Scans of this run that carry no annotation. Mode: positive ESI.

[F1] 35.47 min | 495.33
169.13:80 173.17:55 182.99:49 184.91:89 202.93:164 220.08:32 263.10:164 270.84:425 271.52:169 300.80:187 368.95:536 370.02:242 379.15:897 380.11:145 387.15:999 388.30:38 410.15:56 495.17:654

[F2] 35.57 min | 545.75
191.20:183 193.04:182 261.77:134 339.03:84 358.71:112 367.99:76 371.50:116 375.98:203 409.60:104 460.24:66 471.20:187 476.26:123 481.30:304 487.01:199 489.23:130 497.44:166 498.77:191 500.59:173 509.15:141 510.19:106 512.85:142 517.31:251 520.99:149 528.41:924 531.21:182 539.62:141 544.23:441 545.36:999

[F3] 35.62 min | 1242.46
584.27:92 633.06:26 887.95:316 919.38:127 1042.82:246 1103.13:159 1113.98:70 1128.85:37 1134.64:214 1172.20:370 1199.17:196 1223.89:71 1242.55:999

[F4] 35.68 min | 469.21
131.26:39 252.87:284 294.47:43 314.98:627 343.59:114 354.99:59 361.09:999 362.25:37 368.34:91 382.16:77 383.07:149 384.01:34 386.57:64 407.32:39 422.03:80 451.08:49 469.39:144

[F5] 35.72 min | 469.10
188.99:33 252.96:207 271.33:39 309.63:30 315.00:999 361.08:449 368.42:82 369.20:32 383.08:550 401.12:54 422.46:57 440.70:33 450.20:62 469.33:48

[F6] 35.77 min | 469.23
154.89:53 253.07:44 254.15:37 315.05:176 361.11:68 368.35:32 382.39:33 383.14:999 384.20:103 412.98:31

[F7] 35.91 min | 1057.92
617.69:141 709.42:260 723.56:180 762.45:228 867.48:628 983.39:999 1039.61:403 1044.48:104

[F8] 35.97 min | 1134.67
837.62:563 899.69:180 964.20:92 1015.46:61 1114.19:193 1116.72:910 1134.87:999

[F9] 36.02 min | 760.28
403.14:16 413.49:63 422.50:59 434.92:38 441.39:19 448.09:25 452.77:69 460.51:46 463.26:32 478.25:96 491.15:24 505.93:33 559.21:63 562.88:49 587.62:68 594.26:18 600.05:37 606.16:136 652.71:30 654.67:44 680.09:31 691.43:103 702.04:30 713.47:71 717.49:298 731.26:56 741.17:68 760.44:999

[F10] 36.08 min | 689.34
269.21:55 335.50:128 371.26:113 410.67:188 424.35:43 442.94:100 453.05:117 463.25:24 472.65:119 490.80:119 514.81:26 546.87:108 551.24:38 559.23:97 631.27:122 633.46:268 639.79:56 645.45:220 647.19:233 651.99:43 652.67:152 653.35:58 659.21:50 660.47:215 663.81:203 671.21:94 674.31:124 689.44:999

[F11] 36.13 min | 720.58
401.08:9 413.35:14 414.27:37 430.48:26 431.56:24 443.94:30 452.19:10 464.10:22 466.16:68 543.81:21 546.96:8 571.21:11 596.51:41 609.81:13 640.29:14 652.03:58 663.46:27 673.71:33 676.57:20 677.49:52 678.30:24 684.15:47 701.71:33 711.18:31 718.16:12 720.58:999

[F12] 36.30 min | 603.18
180.98:31 252.99:52 303.49:69 305.36:32 315.23:104 319.64:43 333.14:999 348.40:58 385.11:31 401.14:979 419.10:640 483.01:49 495.19:132 516.88:347 534.98:49 558.36:41 559.16:72 572.98:56 586.88:62 603.46:785

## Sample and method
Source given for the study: lichen-associated bacterial communities
MS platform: Ion trap LC/MS Thermo
Preparation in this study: Bacterial extracts analysed by LC-MS on a Thermo ion trap instrument in positive ionisation mode.
Run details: method: positive mode, ion trap LC-MS
Title: lichen-associated bacterial communities extracts positive mode
